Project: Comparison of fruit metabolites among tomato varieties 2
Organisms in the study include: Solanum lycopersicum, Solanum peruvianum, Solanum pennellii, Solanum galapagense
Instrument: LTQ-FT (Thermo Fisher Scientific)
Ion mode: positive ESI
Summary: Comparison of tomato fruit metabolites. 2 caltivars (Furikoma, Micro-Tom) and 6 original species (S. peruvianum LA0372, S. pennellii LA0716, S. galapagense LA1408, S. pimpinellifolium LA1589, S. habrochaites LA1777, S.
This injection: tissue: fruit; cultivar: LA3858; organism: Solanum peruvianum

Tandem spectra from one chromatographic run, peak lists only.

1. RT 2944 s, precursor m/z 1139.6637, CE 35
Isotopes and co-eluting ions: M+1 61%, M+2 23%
m/z 1010.5811 ... 4.38; 1053.6740 ... 3.11; 1081.5439 ... 100.00; 1082.5844 ... 3.32; 1111.5930 ... 3.43; 1121.6169 ... 44.68

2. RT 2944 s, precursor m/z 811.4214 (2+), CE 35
m/z 666.2977 ... 10.61; 680.3668 ... 50.39; 723.0634 ... 9.64; 736.9167 ... 100.00; 788.4178 ... 18.68; 793.6539 ... 8.95; 1066.4978 ... 6.29; 1164.6538 ... 7.33; 1165.5477 ... 14.04; 1222.5854 ... 7.24

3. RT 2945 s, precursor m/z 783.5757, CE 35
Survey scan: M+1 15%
m/z 341.2367 ... 19.78; 393.1228 ... 29.15; 409.2173 ... 21.18; 428.3250 ... 23.02; 502.4769 ... 100.00; 503.5430 ... 81.20; 520.4310 ... 23.83; 571.6137 ... 23.66; 600.3073 ... 18.03; 606.2903 ... 18.65

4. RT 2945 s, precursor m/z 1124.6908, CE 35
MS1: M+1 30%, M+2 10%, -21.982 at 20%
m/z 994.6207 ... 3.96; 995.5881 ... 6.09; 1038.5721 ... 3.32; 1065.6521 ... 49.98; 1066.6105 ... 100.00; 1067.6567 ... 2.79; 1096.6702 ... 3.63; 1105.7068 ... 12.99; 1106.6388 ... 24.27

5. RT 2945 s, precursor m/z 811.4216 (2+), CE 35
m/z 666.4680 ... 14.28; 680.3889 ... 62.55; 722.8629 ... 16.25; 736.7833 ... 100.00; 737.4939 ... 41.72; 788.5370 ... 22.84; 794.0134 ... 9.62; 1066.5281 ... 8.94; 1165.5193 ... 18.64; 1222.5388 ... 10.17

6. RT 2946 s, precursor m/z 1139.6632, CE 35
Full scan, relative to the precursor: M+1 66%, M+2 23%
m/z 1010.4202 ... 3.01; 1053.6342 ... 3.04; 1081.5547 ... 100.00; 1082.5194 ... 3.03; 1111.5382 ... 2.67; 1121.6223 ... 39.50

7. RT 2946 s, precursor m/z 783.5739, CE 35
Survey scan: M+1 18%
m/z 429.1022 ... 24.51; 502.4283 ... 100.00; 504.3458 ... 23.73; 519.6063 ... 20.76; 520.2363 ... 33.40; 553.1497 ... 20.87; 554.2335 ... 35.42; 573.5068 ... 30.05; 575.5293 ... 29.17; 765.9259 ... 22.06

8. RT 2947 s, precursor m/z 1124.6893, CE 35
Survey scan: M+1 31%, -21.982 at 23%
m/z 864.5693 ... 2.00; 994.6898 ... 2.55; 995.6426 ... 7.48; 1038.6978 ... 4.28; 1065.7981 ... 21.69; 1066.6499 ... 100.00; 1067.5802 ... 3.36; 1096.6310 ... 3.71; 1106.0708 ... 10.85; 1106.6892 ... 17.99

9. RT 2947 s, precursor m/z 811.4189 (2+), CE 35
m/z 666.4269 ... 18.88; 680.2244 ... 46.12; 681.0101 ... 13.13; 722.6930 ... 11.99; 736.7834 ... 100.00; 737.4926 ... 39.89; 788.5348 ... 27.42; 793.5544 ... 9.33; 1164.6926 ... 9.27; 1165.5697 ... 16.14

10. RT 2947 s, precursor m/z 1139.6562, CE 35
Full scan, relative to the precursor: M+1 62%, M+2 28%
m/z 1010.5259 ... 4.62; 1053.5360 ... 3.27; 1081.5575 ... 100.00; 1082.5457 ... 2.60; 1111.6393 ... 2.85; 1121.5951 ... 35.40

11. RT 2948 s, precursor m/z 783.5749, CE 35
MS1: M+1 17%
m/z 467.4942 ... 39.89; 502.4304 ... 67.14; 503.3214 ... 100.00; 520.0758 ... 91.89; 521.0624 ... 97.66; 574.7642 ... 36.30; 600.4744 ... 97.12; 606.0637 ... 65.23; 635.3998 ... 33.42; 683.6239 ... 55.81

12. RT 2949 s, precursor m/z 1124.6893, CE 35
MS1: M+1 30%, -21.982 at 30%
m/z 994.5911 ... 2.84; 995.5393 ... 6.76; 1038.6288 ... 4.12; 1065.5679 ... 33.86; 1066.5947 ... 100.00; 1067.5688 ... 3.54; 1096.5481 ... 3.71; 1105.7891 ... 9.61; 1106.6047 ... 20.32

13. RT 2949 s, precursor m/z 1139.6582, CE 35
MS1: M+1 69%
m/z 1010.4839 ... 5.66; 1053.5735 ... 3.59; 1081.5222 ... 100.00; 1082.6460 ... 3.91; 1111.7499 ... 2.25; 1121.6238 ... 46.22

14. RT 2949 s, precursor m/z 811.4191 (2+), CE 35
m/z 666.2361 ... 15.86; 680.2543 ... 61.33; 681.0528 ... 12.66; 722.7803 ... 10.63; 736.7805 ... 100.00; 737.4495 ... 34.11; 788.3427 ... 15.91; 788.9677 ... 11.43; 793.6441 ... 12.12; 1165.5161 ... 17.94

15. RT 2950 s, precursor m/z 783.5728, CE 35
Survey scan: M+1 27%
m/z 429.0660 ... 33.08; 499.4389 ... 68.65; 500.5952 ... 62.26; 501.9765 ... 100.00; 503.4838 ... 86.43; 504.4304 ... 34.59; 520.4443 ... 77.05; 521.4045 ... 85.60; 642.3151 ... 26.81; 765.7059 ... 79.44

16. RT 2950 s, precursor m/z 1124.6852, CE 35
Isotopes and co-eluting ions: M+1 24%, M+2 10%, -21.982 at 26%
m/z 995.5851 ... 7.18; 1038.6293 ... 3.88; 1065.8330 ... 20.85; 1066.6466 ... 100.00; 1067.5613 ... 2.46; 1096.5953 ... 3.47; 1105.6221 ... 2.22; 1106.6311 ... 27.03

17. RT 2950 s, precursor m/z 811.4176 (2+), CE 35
m/z 666.1613 ... 12.28; 680.4992 ... 57.18; 722.8091 ... 11.74; 736.7443 ... 100.00; 737.4580 ... 31.57; 788.4997 ... 23.97; 794.0661 ... 8.97; 1164.4452 ... 9.06; 1165.4629 ... 22.45; 1222.5382 ... 9.34

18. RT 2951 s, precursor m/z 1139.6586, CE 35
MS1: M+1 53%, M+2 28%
m/z 1010.4634 ... 3.74; 1053.5228 ... 3.15; 1081.5598 ... 100.00; 1082.5625 ... 2.83; 1111.5457 ... 2.89; 1121.5332 ... 37.08

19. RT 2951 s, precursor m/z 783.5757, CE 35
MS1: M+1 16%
m/z 467.1982 ... 37.89; 472.1460 ... 29.79; 502.1292 ... 79.00; 503.4536 ... 67.63; 520.3061 ... 100.00; 539.5740 ... 55.42; 584.8408 ... 24.08; 656.5540 ... 21.14; 662.8262 ... 20.63; 766.0628 ... 41.38

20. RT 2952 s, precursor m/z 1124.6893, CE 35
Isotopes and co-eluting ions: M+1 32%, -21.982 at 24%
m/z 864.4619 ... 2.31; 994.4805 ... 3.19; 995.5718 ... 7.31; 1038.6306 ... 3.48; 1065.7620 ... 44.48; 1066.6307 ... 100.00; 1067.6293 ... 2.85; 1096.6151 ... 4.30; 1105.9889 ... 13.10; 1106.7062 ... 22.89

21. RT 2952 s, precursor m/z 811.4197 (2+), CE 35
m/z 666.1743 ... 10.25; 680.0082 ... 20.06; 680.7473 ... 37.79; 722.8765 ... 8.28; 736.4055 ... 13.98; 737.0497 ... 100.00; 788.2371 ... 11.72; 1164.6144 ... 9.42; 1165.5790 ... 13.81; 1222.5240 ... 8.20

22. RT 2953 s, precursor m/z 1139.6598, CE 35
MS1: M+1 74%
m/z 1010.5649 ... 3.78; 1053.6721 ... 2.23; 1081.6177 ... 100.00; 1082.5699 ... 3.91; 1111.5247 ... 3.75; 1121.5930 ... 39.14

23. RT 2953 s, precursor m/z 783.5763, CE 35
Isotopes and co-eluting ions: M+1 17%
m/z 433.4152 ... 27.05; 502.2875 ... 77.73; 503.2501 ... 100.00; 520.4360 ... 92.53; 521.3858 ... 15.26; 579.5246 ... 13.09; 600.6243 ... 15.05; 685.4308 ... 12.18; 699.5809 ... 12.08; 739.6062 ... 38.21

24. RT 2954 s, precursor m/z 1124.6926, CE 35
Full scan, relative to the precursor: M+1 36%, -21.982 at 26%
m/z 864.5227 ... 2.31; 994.5123 ... 2.28; 995.5927 ... 8.40; 1038.6426 ... 5.17; 1066.0151 ... 36.87; 1066.6569 ... 100.00; 1067.6337 ... 3.14; 1096.6487 ... 3.54; 1105.9521 ... 4.75; 1106.6477 ... 25.78

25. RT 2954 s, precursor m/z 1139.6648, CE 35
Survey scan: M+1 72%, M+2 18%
m/z 1010.5782 ... 3.87; 1053.5997 ... 2.98; 1081.5076 ... 100.00; 1082.6459 ... 3.11; 1111.6691 ... 3.82; 1121.5507 ... 34.86

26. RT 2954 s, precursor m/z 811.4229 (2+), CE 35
m/z 666.1795 ... 12.72; 680.1996 ... 50.73; 680.9020 ... 18.87; 722.8495 ... 12.27; 736.7687 ... 100.00; 737.4605 ... 29.22; 788.2945 ... 11.32; 789.0490 ... 10.36; 1165.6228 ... 21.68; 1222.5239 ... 7.95

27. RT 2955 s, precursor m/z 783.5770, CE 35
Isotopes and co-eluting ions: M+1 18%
m/z 443.1438 ... 27.34; 455.2988 ... 43.70; 502.3408 ... 100.00; 503.8549 ... 31.37; 520.3960 ... 47.46; 521.2261 ... 48.44; 553.7662 ... 59.72; 600.5057 ... 40.23; 620.3948 ... 68.02; 659.3679 ... 30.25

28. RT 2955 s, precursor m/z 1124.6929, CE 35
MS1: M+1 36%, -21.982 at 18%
m/z 864.4219 ... 2.71; 994.7552 ... 2.83; 995.6459 ... 8.28; 1038.6090 ... 4.38; 1066.0717 ... 54.54; 1066.6993 ... 100.00; 1067.5538 ... 3.39; 1096.5833 ... 4.26; 1105.7900 ... 6.15; 1106.6094 ... 31.59

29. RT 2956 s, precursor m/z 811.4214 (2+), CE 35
m/z 666.1843 ... 10.64; 679.7552 ... 11.01; 680.4771 ... 47.53; 722.9916 ... 14.81; 736.3659 ... 15.99; 737.0473 ... 100.00; 788.4694 ... 17.15; 793.6940 ... 8.76; 1165.5242 ... 17.98; 1222.5927 ... 8.67

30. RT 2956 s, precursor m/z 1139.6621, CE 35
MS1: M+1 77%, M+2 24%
m/z 1010.4875 ... 4.40; 1053.5381 ... 3.56; 1081.5803 ... 100.00; 1082.5275 ... 3.49; 1111.5573 ... 3.31; 1121.5645 ... 39.82

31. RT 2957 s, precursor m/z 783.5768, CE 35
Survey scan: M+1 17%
m/z 501.2685 ... 22.13; 502.4196 ... 69.78; 503.3824 ... 76.51; 505.0404 ... 24.17; 520.2913 ... 100.00; 521.5724 ... 26.29; 570.2798 ... 55.37; 621.5909 ... 35.11; 764.5583 ... 40.33; 765.5682 ... 29.30

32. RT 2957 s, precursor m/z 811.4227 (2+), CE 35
m/z 666.2180 ... 13.22; 679.8843 ... 11.50; 680.6597 ... 43.90; 722.8541 ... 9.87; 736.9224 ... 100.00; 788.4774 ... 21.03; 793.6769 ... 7.96; 1165.5249 ... 15.82; 1166.4957 ... 6.30; 1222.5087 ... 6.43

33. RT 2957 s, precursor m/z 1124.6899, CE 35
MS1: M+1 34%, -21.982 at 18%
m/z 864.5120 ... 2.33; 994.6600 ... 3.32; 995.6489 ... 6.79; 1038.7307 ... 3.60; 1065.7866 ... 34.52; 1066.6423 ... 100.00; 1067.6781 ... 3.57; 1096.6437 ... 4.39; 1105.6731 ... 6.40; 1106.6267 ... 27.71

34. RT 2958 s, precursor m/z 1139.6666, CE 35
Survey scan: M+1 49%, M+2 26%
m/z 1010.6221 ... 3.73; 1081.5500 ... 100.00; 1082.6351 ... 4.72; 1111.4712 ... 3.13; 1121.5762 ... 34.55; 1122.4878 ... 2.36

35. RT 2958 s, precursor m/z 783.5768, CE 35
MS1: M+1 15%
m/z 319.0736 ... 23.12; 501.4379 ... 27.44; 503.3752 ... 100.00; 520.2347 ... 50.49; 600.5463 ... 21.26; 624.4709 ... 29.83; 671.5280 ... 43.38; 685.3189 ... 21.04; 716.0445 ... 36.91; 774.9423 ... 30.96

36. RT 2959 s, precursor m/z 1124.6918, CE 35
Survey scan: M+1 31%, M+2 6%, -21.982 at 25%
m/z 864.4586 ... 2.18; 994.5518 ... 3.21; 995.6082 ... 7.30; 1038.6451 ... 3.45; 1065.6560 ... 36.57; 1066.6198 ... 100.00; 1067.5999 ... 2.62; 1096.6978 ... 3.12; 1105.6326 ... 8.56; 1106.6550 ... 24.89

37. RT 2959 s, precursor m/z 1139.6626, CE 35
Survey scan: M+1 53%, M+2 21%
m/z 1010.5947 ... 4.21; 1053.5612 ... 2.66; 1081.5441 ... 100.00; 1082.5889 ... 3.59; 1111.5127 ... 3.22; 1121.5382 ... 38.62

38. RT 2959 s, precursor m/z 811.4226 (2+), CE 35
m/z 666.2567 ... 14.11; 680.2393 ... 51.51; 680.9841 ... 15.58; 722.8987 ... 10.89; 736.7849 ... 100.00; 737.4905 ... 35.30; 788.5441 ... 22.66; 1164.6820 ... 10.83; 1165.5844 ... 15.45; 1222.4939 ... 9.85

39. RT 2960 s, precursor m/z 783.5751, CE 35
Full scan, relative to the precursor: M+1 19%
m/z 502.4308 ... 100.00; 503.3370 ... 65.19; 520.4089 ... 31.67; 521.3398 ... 40.33; 542.4496 ... 14.79; 553.7656 ... 34.74; 621.2973 ... 13.49; 671.5201 ... 19.78; 695.2150 ... 26.42; 737.4363 ... 19.53

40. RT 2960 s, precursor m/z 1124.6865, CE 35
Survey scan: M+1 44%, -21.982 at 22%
m/z 994.5066 ... 2.37; 995.5360 ... 7.77; 1038.6450 ... 4.48; 1062.5808 ... 2.57; 1065.8259 ... 37.11; 1066.6080 ... 100.00; 1067.6449 ... 3.22; 1096.7739 ... 3.04; 1105.7521 ... 5.96; 1106.5942 ... 26.51

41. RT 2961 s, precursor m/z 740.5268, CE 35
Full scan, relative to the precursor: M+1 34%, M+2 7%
m/z 599.3936 ... 100.00

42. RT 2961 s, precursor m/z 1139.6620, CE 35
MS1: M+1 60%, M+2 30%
m/z 1010.5642 ... 4.75; 1053.6370 ... 2.53; 1081.5508 ... 100.00; 1082.6355 ... 3.37; 1111.5931 ... 3.41; 1121.5859 ... 39.62

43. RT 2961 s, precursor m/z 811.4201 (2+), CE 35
m/z 666.3599 ... 15.19; 679.8128 ... 10.71; 680.4692 ... 57.47; 722.7349 ... 11.88; 728.0487 ... 11.05; 736.7864 ... 100.00; 737.4893 ... 41.11; 788.5190 ... 25.07; 1164.6757 ... 11.25; 1165.5439 ... 17.54

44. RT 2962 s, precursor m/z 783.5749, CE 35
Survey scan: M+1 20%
m/z 399.2960 ... 31.25; 499.4392 ... 45.21; 502.3928 ... 98.39; 503.6967 ... 32.28; 520.2695 ... 100.00; 671.6337 ... 26.86; 679.9268 ... 41.70; 695.1328 ... 27.78; 721.2434 ... 28.08; 760.0652 ... 27.05

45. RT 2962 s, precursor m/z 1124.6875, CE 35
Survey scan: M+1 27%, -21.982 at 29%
m/z 864.3851 ... 2.12; 994.5323 ... 2.11; 995.6003 ... 6.84; 1038.5199 ... 5.67; 1065.8904 ... 23.79; 1066.6262 ... 100.00; 1067.7085 ... 3.39; 1096.6252 ... 3.56; 1106.6018 ... 29.69

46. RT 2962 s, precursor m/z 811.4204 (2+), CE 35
m/z 666.1955 ... 13.18; 680.2426 ... 48.78; 680.9443 ... 14.47; 722.7407 ... 11.89; 736.3395 ... 13.85; 736.9758 ... 100.00; 788.3428 ... 14.06; 793.6198 ... 11.10; 1164.5531 ... 8.47; 1165.5488 ... 14.50

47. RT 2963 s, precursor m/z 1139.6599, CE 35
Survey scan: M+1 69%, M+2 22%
m/z 1010.5033 ... 3.88; 1053.4893 ... 2.51; 1081.5256 ... 100.00; 1082.5276 ... 2.60; 1111.6777 ... 3.44; 1121.5947 ... 37.04

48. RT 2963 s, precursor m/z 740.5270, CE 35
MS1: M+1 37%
m/z 599.3970 ... 100.00

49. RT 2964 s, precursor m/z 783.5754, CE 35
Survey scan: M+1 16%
m/z 440.8416 ... 13.82; 445.3525 ... 15.55; 502.5089 ... 100.00; 503.5245 ... 56.54; 521.3336 ... 28.86; 527.4899 ... 20.03; 553.4460 ... 23.50; 567.0406 ... 18.90; 642.5633 ... 19.96; 774.6541 ... 28.03

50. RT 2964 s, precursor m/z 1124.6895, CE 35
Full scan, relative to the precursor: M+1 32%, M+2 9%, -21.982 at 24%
m/z 864.5513 ... 2.42; 994.5229 ... 2.93; 995.5868 ... 6.96; 1038.6121 ... 4.05; 1065.6643 ... 42.60; 1066.6316 ... 100.00; 1067.6689 ... 3.63; 1096.7166 ... 3.30; 1105.6262 ... 9.14; 1106.6285 ... 25.98

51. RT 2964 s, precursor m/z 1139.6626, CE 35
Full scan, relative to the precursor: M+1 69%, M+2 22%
m/z 914.5688 ... 2.15; 1010.5703 ... 4.15; 1053.6892 ... 2.78; 1081.5342 ... 100.00; 1082.5515 ... 3.14; 1111.7717 ... 2.62; 1121.5532 ... 38.50

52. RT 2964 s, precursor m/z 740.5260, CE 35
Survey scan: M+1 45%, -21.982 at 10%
m/z 599.3818 ... 100.00

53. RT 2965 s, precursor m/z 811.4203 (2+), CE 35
m/z 666.2907 ... 14.66; 680.2548 ... 61.62; 680.9762 ... 18.71; 722.8099 ... 14.36; 736.7809 ... 100.00; 737.4562 ... 38.96; 788.5405 ... 20.40; 1164.6174 ... 9.66; 1165.5468 ... 19.67; 1222.4728 ... 9.99

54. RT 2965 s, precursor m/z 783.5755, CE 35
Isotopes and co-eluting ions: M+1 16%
m/z 455.2404 ... 16.74; 456.1149 ... 18.54; 501.9821 ... 51.66; 503.4270 ... 100.00; 552.6566 ... 13.57; 673.4641 ... 17.38; 724.3117 ... 18.18; 736.9804 ... 17.48; 765.5285 ... 34.33; 767.4052 ... 16.30

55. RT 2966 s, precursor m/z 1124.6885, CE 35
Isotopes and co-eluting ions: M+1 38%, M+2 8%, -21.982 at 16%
m/z 864.5831 ... 2.22; 995.6376 ... 6.07; 1038.6543 ... 4.62; 1065.8260 ... 23.60; 1066.6604 ... 100.00; 1067.6707 ... 2.60; 1096.5596 ... 4.27; 1105.9299 ... 4.20; 1106.6383 ... 24.52

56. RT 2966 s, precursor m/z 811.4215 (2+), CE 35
m/z 666.2203 ... 15.88; 680.2047 ... 55.27; 680.9733 ... 19.43; 722.7659 ... 15.36; 736.7812 ... 100.00; 737.5019 ... 39.77; 788.5594 ... 29.37; 793.6821 ... 13.12; 1164.6580 ... 10.89; 1165.5558 ... 18.53

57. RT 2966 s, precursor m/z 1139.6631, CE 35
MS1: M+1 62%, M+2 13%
m/z 1010.4995 ... 3.57; 1053.5778 ... 2.48; 1081.5494 ... 100.00; 1082.6146 ... 2.81; 1111.5216 ... 2.79; 1121.5751 ... 38.33

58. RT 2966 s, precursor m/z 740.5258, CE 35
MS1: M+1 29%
m/z 599.3845 ... 100.00

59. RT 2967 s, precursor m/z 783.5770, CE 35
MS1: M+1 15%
m/z 446.3879 ... 28.34; 461.5038 ... 24.41; 469.1592 ... 26.66; 502.2933 ... 100.00; 503.4212 ... 89.79; 520.3084 ... 73.00; 521.3849 ... 46.90; 616.5841 ... 23.40; 703.4147 ... 25.15; 765.0866 ... 39.48

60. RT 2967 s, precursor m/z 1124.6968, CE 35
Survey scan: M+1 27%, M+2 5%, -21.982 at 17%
m/z 994.6741 ... 2.35; 995.6320 ... 6.73; 1038.5375 ... 4.15; 1062.7377 ... 2.06; 1065.8123 ... 23.74; 1066.6440 ... 100.00; 1067.6385 ... 3.74; 1096.6842 ... 4.31; 1105.7485 ... 3.04; 1106.6400 ... 26.05

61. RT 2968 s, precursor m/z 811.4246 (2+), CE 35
m/z 666.2964 ... 13.66; 680.2502 ... 55.08; 681.0001 ... 16.49; 723.0633 ... 19.20; 736.7831 ... 100.00; 737.4962 ... 38.60; 788.5609 ... 30.88; 1066.4934 ... 8.75; 1164.5015 ... 8.63; 1165.5603 ... 18.69

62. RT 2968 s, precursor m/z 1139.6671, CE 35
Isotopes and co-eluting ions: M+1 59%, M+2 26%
m/z 1010.5149 ... 3.23; 1053.5859 ... 2.46; 1081.5852 ... 100.00; 1082.5667 ... 2.98; 1111.5212 ... 2.46; 1121.6787 ... 35.77

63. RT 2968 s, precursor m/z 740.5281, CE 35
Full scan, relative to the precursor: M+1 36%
m/z 598.7770 ... 8.90; 599.4326 ... 100.00

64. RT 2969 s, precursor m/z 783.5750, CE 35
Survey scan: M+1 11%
m/z 334.6953 ... 29.61; 466.4533 ... 19.20; 502.4937 ... 100.00; 504.8427 ... 23.74; 520.3658 ... 33.54; 521.3036 ... 50.15; 535.3565 ... 22.06; 553.6270 ... 52.39; 701.1110 ... 46.29; 709.7812 ... 23.51

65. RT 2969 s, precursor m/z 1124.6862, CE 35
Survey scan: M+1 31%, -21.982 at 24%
m/z 994.5970 ... 3.88; 995.5599 ... 6.52; 1038.6382 ... 4.49; 1065.6334 ... 38.23; 1066.6094 ... 100.00; 1067.5795 ... 2.83; 1096.6477 ... 3.74; 1105.7336 ... 10.22; 1106.6418 ... 21.89

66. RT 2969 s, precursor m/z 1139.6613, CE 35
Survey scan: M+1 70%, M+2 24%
m/z 1010.5303 ... 4.35; 1053.5267 ... 2.76; 1081.5231 ... 100.00; 1082.5854 ... 2.85; 1111.5410 ... 2.70; 1121.5911 ... 42.16

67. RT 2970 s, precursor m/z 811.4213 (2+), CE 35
m/z 666.2233 ... 10.86; 679.9710 ... 15.15; 680.5916 ... 40.06; 722.8386 ... 10.01; 736.3079 ... 15.04; 737.0496 ... 100.00; 788.4572 ... 20.26; 1164.5576 ... 10.12; 1165.5201 ... 17.70; 1222.6281 ... 6.68

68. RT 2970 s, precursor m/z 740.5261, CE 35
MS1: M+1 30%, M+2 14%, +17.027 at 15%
m/z 599.3713 ... 100.00

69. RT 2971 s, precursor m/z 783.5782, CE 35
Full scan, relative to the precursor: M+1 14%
m/z 501.0619 ... 23.01; 502.3610 ... 100.00; 503.3352 ... 23.14; 513.0494 ... 15.17; 520.2903 ... 30.37; 521.2758 ... 23.33; 547.4436 ... 14.59; 553.8307 ... 16.37; 599.4109 ... 20.50; 642.5072 ... 24.56

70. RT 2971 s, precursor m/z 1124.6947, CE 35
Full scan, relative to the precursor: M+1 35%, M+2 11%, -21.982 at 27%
m/z 864.5836 ... 2.06; 994.7087 ... 2.83; 995.5432 ... 7.06; 1038.6617 ... 3.33; 1065.8019 ... 27.17; 1066.6168 ... 100.00; 1067.6013 ... 4.15; 1096.7306 ... 3.32; 1105.8298 ... 4.15; 1106.5955 ... 25.59

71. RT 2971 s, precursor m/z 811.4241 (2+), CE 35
m/z 666.2967 ... 15.00; 680.2370 ... 51.76; 680.9540 ... 14.84; 722.8597 ... 13.83; 736.7974 ... 100.00; 737.4728 ... 35.62; 788.3294 ... 17.75; 789.0095 ... 9.23; 1165.4917 ... 22.77; 1222.5885 ... 8.82

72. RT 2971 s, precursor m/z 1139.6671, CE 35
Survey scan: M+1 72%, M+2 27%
m/z 1010.5580 ... 3.95; 1053.6506 ... 3.39; 1081.5730 ... 100.00; 1082.5864 ... 3.10; 1111.5740 ... 2.77; 1121.5654 ... 36.45

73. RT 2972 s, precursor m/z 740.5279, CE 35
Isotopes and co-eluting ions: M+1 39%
m/z 599.3893 ... 100.00

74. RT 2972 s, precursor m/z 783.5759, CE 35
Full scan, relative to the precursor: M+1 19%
m/z 499.5502 ... 20.31; 502.5508 ... 38.06; 503.4541 ... 100.00; 504.4606 ... 37.77; 520.2565 ... 21.70; 521.4487 ... 33.76; 553.5386 ... 48.78; 584.6293 ... 27.03; 600.4583 ... 21.40; 765.0043 ... 30.27

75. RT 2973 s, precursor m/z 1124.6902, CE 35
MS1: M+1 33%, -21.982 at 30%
m/z 995.5463 ... 6.85; 1038.5094 ... 3.63; 1065.7887 ... 19.25; 1066.6051 ... 100.00; 1067.7080 ... 4.08; 1096.6318 ... 4.14; 1106.5505 ... 27.88

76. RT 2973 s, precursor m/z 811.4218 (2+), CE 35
m/z 666.5871 ... 9.17; 680.2444 ... 53.08; 681.0092 ... 14.62; 722.9485 ... 16.42; 736.3636 ... 13.33; 737.0050 ... 100.00; 788.5162 ... 20.45; 793.6548 ... 10.80; 1066.4695 ... 8.44; 1165.5518 ... 16.89

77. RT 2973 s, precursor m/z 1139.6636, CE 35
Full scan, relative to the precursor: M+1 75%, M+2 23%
m/z 1010.5625 ... 4.48; 1053.5647 ... 2.73; 1081.5168 ... 100.00; 1082.4730 ... 3.58; 1111.6653 ... 2.80; 1121.6033 ... 36.04

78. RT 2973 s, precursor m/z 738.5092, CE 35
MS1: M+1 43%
m/z 597.4387 ... 100.00

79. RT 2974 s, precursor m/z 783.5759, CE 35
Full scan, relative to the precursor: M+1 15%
m/z 502.3287 ... 61.91; 503.3218 ... 29.57; 520.3826 ... 100.00; 521.4409 ... 20.85; 553.9841 ... 40.33; 559.2952 ... 62.60; 615.1904 ... 18.88; 619.9971 ... 23.34; 708.1342 ... 24.54; 754.9736 ... 46.02

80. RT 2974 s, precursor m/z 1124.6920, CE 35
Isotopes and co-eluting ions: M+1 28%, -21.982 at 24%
m/z 864.5350 ... 2.14; 995.5844 ... 7.04; 1038.5869 ... 4.38; 1065.8035 ... 17.14; 1066.5856 ... 100.00; 1067.6182 ... 3.52; 1096.6119 ... 4.40; 1106.5620 ... 26.10

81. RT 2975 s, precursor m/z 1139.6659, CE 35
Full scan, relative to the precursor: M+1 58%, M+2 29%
m/z 1010.4608 ... 4.95; 1053.6241 ... 2.66; 1081.5454 ... 100.00; 1082.6577 ... 2.91; 1111.7266 ... 2.30; 1121.5157 ... 38.82

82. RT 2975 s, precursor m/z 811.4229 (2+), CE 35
m/z 666.3865 ... 15.04; 679.9289 ... 12.56; 680.5870 ... 55.27; 722.9308 ... 19.89; 736.7898 ... 100.00; 737.4689 ... 31.40; 788.5361 ... 27.03; 793.6052 ... 9.63; 1164.4932 ... 10.29; 1165.5101 ... 20.68

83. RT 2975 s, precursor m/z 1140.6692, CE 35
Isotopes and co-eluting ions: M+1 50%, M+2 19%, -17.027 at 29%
m/z 1010.7026 ... 3.05; 1011.6255 ... 3.44; 1054.6006 ... 2.26; 1081.5881 ... 54.30; 1082.6041 ... 100.00; 1083.6362 ... 2.32; 1112.6218 ... 2.87; 1121.6261 ... 21.39; 1122.6165 ... 42.33

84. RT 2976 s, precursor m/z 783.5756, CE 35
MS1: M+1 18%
m/z 393.3336 ... 13.24; 459.4740 ... 24.82; 502.2888 ... 100.00; 503.3843 ... 98.49; 520.4314 ... 44.60; 521.3717 ... 22.58; 584.5312 ... 15.93; 618.0345 ... 26.07; 665.1072 ... 21.92; 692.5745 ... 16.03

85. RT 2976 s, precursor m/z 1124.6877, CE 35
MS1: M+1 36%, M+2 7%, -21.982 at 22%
m/z 995.5591 ... 6.86; 1038.6755 ... 3.01; 1062.5865 ... 2.31; 1065.6699 ... 13.06; 1066.5765 ... 100.00; 1067.5170 ... 3.81; 1096.5039 ... 3.93; 1106.5745 ... 28.61

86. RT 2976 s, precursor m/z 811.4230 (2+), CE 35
m/z 666.3741 ... 11.72; 679.9765 ... 11.50; 680.5797 ... 38.84; 723.1332 ... 10.79; 736.9368 ... 100.00; 788.2966 ... 13.05; 788.9997 ... 5.41; 793.7408 ... 7.00; 1165.4697 ... 15.34; 1222.5750 ... 5.55

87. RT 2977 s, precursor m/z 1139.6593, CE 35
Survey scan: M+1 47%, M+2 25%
m/z 1010.5437 ... 4.89; 1053.5139 ... 3.26; 1081.5435 ... 100.00; 1082.6257 ... 2.59; 1111.5103 ... 3.00; 1121.5836 ... 40.67

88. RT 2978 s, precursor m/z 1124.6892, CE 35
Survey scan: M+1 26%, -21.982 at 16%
m/z 994.5265 ... 3.09; 995.6458 ... 6.71; 1038.6184 ... 3.17; 1065.6504 ... 38.62; 1066.5950 ... 100.00; 1067.6268 ... 3.34; 1096.7241 ... 3.75; 1105.7634 ... 9.03; 1106.6360 ... 25.44

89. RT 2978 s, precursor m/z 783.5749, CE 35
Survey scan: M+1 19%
m/z 424.9994 ... 19.38; 459.2242 ... 26.37; 502.0749 ... 67.87; 503.4437 ... 100.00; 521.3452 ... 58.79; 529.4737 ... 18.59; 554.0610 ... 32.03; 699.4894 ... 17.77; 765.1877 ... 51.17; 766.5536 ... 14.82

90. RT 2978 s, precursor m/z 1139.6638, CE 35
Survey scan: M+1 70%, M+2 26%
m/z 1010.6135 ... 3.06; 1053.5785 ... 3.37; 1081.5696 ... 100.00; 1082.6185 ... 2.78; 1111.6151 ... 3.03; 1121.6006 ... 38.43

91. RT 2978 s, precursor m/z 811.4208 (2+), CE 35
m/z 666.4252 ... 15.87; 680.2410 ... 49.98; 681.0788 ... 16.37; 722.7452 ... 14.72; 736.7837 ... 100.00; 737.5063 ... 39.28; 788.4767 ... 26.22; 793.6506 ... 10.33; 1164.4998 ... 9.27; 1165.5034 ... 17.69

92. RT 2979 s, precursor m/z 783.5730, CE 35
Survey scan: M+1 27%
m/z 502.3445 ... 100.00; 503.4126 ... 28.96; 520.1069 ... 44.73; 529.2085 ... 19.80; 553.6943 ... 32.40; 559.0518 ... 19.24; 600.6884 ... 20.34; 667.0867 ... 21.91; 763.4960 ... 36.57; 764.9744 ... 38.50

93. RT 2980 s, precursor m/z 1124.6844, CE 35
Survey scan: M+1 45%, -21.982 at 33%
m/z 995.5217 ... 6.54; 1038.6978 ... 3.18; 1062.6926 ... 2.11; 1065.8662 ... 26.17; 1066.6292 ... 100.00; 1067.6692 ... 2.84; 1096.5552 ... 3.59; 1105.8765 ... 4.16; 1106.6624 ... 26.34

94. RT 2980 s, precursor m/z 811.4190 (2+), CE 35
m/z 666.5925 ... 9.37; 680.2628 ... 40.41; 681.0048 ... 12.59; 722.8227 ... 10.07; 736.7503 ... 100.00; 737.4866 ... 35.47; 788.5642 ... 22.92; 1066.4885 ... 6.73; 1164.4803 ... 6.77; 1165.5120 ... 16.74

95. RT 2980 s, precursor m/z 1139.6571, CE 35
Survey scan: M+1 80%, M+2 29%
m/z 1010.4946 ... 3.66; 1053.5962 ... 3.59; 1081.5406 ... 100.00; 1082.6373 ... 3.20; 1111.5344 ... 2.59; 1121.5576 ... 38.33

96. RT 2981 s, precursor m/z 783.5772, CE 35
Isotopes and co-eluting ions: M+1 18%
m/z 453.3151 ... 37.52; 502.4366 ... 100.00; 503.3447 ... 87.11; 520.4084 ... 31.35; 521.3288 ... 27.59; 522.2281 ... 12.72; 553.5228 ... 71.97; 611.3368 ... 11.54; 642.3678 ... 25.78; 751.4216 ... 18.62

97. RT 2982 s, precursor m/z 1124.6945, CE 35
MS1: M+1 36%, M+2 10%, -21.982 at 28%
m/z 995.5748 ... 6.58; 1038.5991 ... 4.23; 1065.7999 ... 17.76; 1066.6012 ... 100.00; 1067.5973 ... 3.03; 1096.7236 ... 3.51; 1106.0754 ... 3.80; 1106.7091 ... 24.93

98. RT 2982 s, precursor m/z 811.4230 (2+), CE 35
m/z 666.2367 ... 15.80; 680.3550 ... 66.06; 722.8156 ... 16.58; 736.7746 ... 100.00; 737.4700 ... 37.40; 788.5411 ... 25.32; 794.0051 ... 12.98; 1066.4026 ... 9.97; 1164.4901 ... 9.48; 1165.5077 ... 25.05

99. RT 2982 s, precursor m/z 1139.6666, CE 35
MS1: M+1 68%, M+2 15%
m/z 1010.5647 ... 3.86; 1053.5511 ... 2.37; 1081.5616 ... 100.00; 1082.5337 ... 3.03; 1111.5743 ... 2.34; 1121.5583 ... 37.43

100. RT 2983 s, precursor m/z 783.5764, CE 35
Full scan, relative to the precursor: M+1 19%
m/z 501.2259 ... 44.21; 502.4903 ... 67.43; 503.4019 ... 100.00; 520.3406 ... 43.95; 560.1860 ... 28.00; 599.4265 ... 34.96; 671.4571 ... 32.57; 701.1581 ... 67.72; 703.1783 ... 28.27; 747.5030 ... 43.48
